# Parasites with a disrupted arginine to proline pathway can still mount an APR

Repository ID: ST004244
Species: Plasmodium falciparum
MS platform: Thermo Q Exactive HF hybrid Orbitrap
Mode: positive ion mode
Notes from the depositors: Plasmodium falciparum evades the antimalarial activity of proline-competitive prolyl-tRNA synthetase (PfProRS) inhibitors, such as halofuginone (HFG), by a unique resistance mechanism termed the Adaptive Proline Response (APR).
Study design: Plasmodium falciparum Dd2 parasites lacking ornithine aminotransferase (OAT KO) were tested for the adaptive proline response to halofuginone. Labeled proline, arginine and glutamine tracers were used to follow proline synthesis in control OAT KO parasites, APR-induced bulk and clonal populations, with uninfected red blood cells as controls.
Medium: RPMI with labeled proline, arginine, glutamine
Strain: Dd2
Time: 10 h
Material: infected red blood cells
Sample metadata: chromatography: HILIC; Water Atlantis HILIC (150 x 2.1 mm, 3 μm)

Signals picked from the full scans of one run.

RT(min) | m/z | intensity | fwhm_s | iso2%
2.87 | 193.143 | 7.3e5 | 14 | -
2.87 | 357.069 | 4.4e5 | 24 | -
2.88 | 74.096 | 8.3e5 | 1 | -
2.89 | 100.076 | 3.0e6 | 1 | -
2.90 | 158.027 | 9.9e5 | 3 | -
2.91 | 250.987 | 4.0e6 | 3 | -
2.91 | 125.091 | 1.7e6 | 1 | -
2.91 | 74.096 | 8.5e5 | 4 | -
2.93 | 158.027 | 8.3e5 | 2 | -
2.94 | 100.076 | 3.3e6 | 1 | -
2.94 | 363.118 | 4.0e5 | 19 | -
2.95 | 196.169 | 3.3e6 | 28 | -
2.95 | 338.049 | 5.9e5 | 40 | -
2.95 | 309.226 | 5.1e5 | 16 | -
2.95 | 186.221 | 4.0e6 | 21 | -
2.95 | 153.077 | 5.9e5 | 7 | -
2.95 | 340.046 | 4.7e5 | 40 | -
2.95 | 74.096 | 8.4e5 | 11 | -
2.95 | 446.053 | 4.0e5 | 40 | -
2.97 | 100.076 | 3.1e6 | 3 | -
2.99 | 195.088 | 1.9e6 | 10 | -
3.00 | 165.112 | 1.5e6 | 3 | -
3.00 | 100.075 | 3.1e6 | 3 | -
3.01 | 125.090 | 1.5e6 | 2 | -
3.02 | 158.027 | 1.1e6 | 6 | -
3.02 | 165.112 | 1.7e6 | 1 | -
3.03 | 195.088 | 1.7e6 | 2 | -
3.05 | 250.987 | 3.9e6 | 2 | -
3.05 | 165.112 | 2.0e6 | 1 | -
3.05 | 74.060 | 6.6e5 | 8 | -
3.05 | 630.191 | 4.1e5 | 12 | -
3.05 | 100.075 | 3.2e6 | 2 | -
3.05 | 195.088 | 1.9e6 | 2 | -
3.05 | 265.003 | 1.3e6 | 11 | -
3.06 | 118.065 | 4.7e5 | 4 | -
3.06 | 186.076 | 4.7e5 | 10 | -
3.06 | 197.173 | 4.3e5 | 9 | -
3.07 | 165.112 | 2.1e6 | 4 | -
3.07 | 153.077 | 6.3e5 | 3 | -
3.08 | 158.027 | 9.8e5 | 5 | -
3.08 | 118.065 | 4.5e5 | 3 | -
3.09 | 195.088 | 2.0e6 | 3 | -
3.09 | 153.077 | 6.2e5 | 6 | -
3.10 | 250.987 | 3.7e6 | 3 | -
3.10 | 220.118 | 3.5e6 | 5 | -
3.12 | 246.097 | 5.2e5 | 14 | -
3.13 | 250.987 | 3.8e6 | 4 | -
3.14 | 118.065 | 4.6e5 | 1 | -
3.16 | 220.118 | 3.8e6 | 5 | -
3.16 | 347.123 | 1.0e6 | 7 | -
3.16 | 186.076 | 6.9e5 | 6 | -
3.16 | 74.096 | 6.8e5 | 3 | -
3.16 | 168.065 | 6.6e5 | 12 | -
3.17 | 197.173 | 4.2e5 | 1 | -
3.17 | 100.075 | 3.0e6 | 12 | -
3.20 | 97.040 | 9.8e5 | 1 | -
3.20 | 118.065 | 5.0e5 | 6 | -
3.21 | 697.209 | 1.3e6 | 8 | 31
3.21 | 674.133 | 6.9e5 | 4 | 29
3.21 | 74.096 | 6.2e5 | 7 | -
3.21 | 97.039 | 1.2e6 | 2 | -
3.21 | 158.027 | 1.1e6 | 4 | -
3.21 | 187.225 | 5.1e5 | 2 | -
3.22 | 198.185 | 3.9e6 | 5 | -
3.23 | 74.352 | 1.1e6 | 2 | -
3.23 | 141.000 | 4.7e5 | 24 | -
3.24 | 153.077 | 4.5e5 | 10 | -
3.25 | 195.088 | 1.5e6 | 5 | -
3.25 | 97.039 | 1.2e6 | 3 | -
3.27 | 102.128 | 7.0e5 | 2 | -
3.28 | 216.085 | 7.3e5 | 9 | -
3.29 | 74.464 | 4.8e5 | 2 | -
3.29 | 74.352 | 1.3e6 | 6 | -
3.30 | 196.170 | 2.1e6 | 2 | -
3.31 | 158.027 | 9.7e5 | 2 | -
3.31 | 186.221 | 3.2e6 | 5 | -
3.32 | 97.039 | 1.0e6 | 1 | -
3.32 | 74.096 | 4.1e5 | 5 | -
3.33 | 97.039 | 9.9e5 | 1 | -
3.34 | 614.180 | 3.7e6 | 17 | -
3.34 | 654.148 | 3.1e6 | 17 | -
3.34 | 158.027 | 9.7e5 | 2 | -
3.34 | 650.157 | 6.6e5 | 17 | -
3.35 | 668.187 | 1.1e6 | 17 | -
3.35 | 74.463 | 5.2e5 | 4 | -
3.36 | 667.139 | 7.1e5 | 21 | -
3.37 | 653.141 | 1.0e6 | 16 | -
3.37 | 653.155 | 3.8e6 | 17 | -
3.37 | 667.184 | 3.1e6 | 17 | -
3.37 | 100.075 | 2.9e6 | 5 | -
3.37 | 74.352 | 1.4e6 | 4 | -
3.37 | 655.152 | 1.1e6 | 18 | -
3.37 | 97.039 | 1.1e6 | 3 | -
3.37 | 632.170 | 6.6e5 | 21 | -
3.37 | 657.202 | 6.3e5 | 14 | -
3.37 | 74.463 | 5.3e5 | 10 | -
3.37 | 668.146 | 5.2e5 | 19 | 46
3.37 | 154.042 | 5.0e5 | 17 | -
3.37 | 74.574 | 4.3e5 | 16 | -
3.39 | 153.077 | 4.3e5 | 1 | -
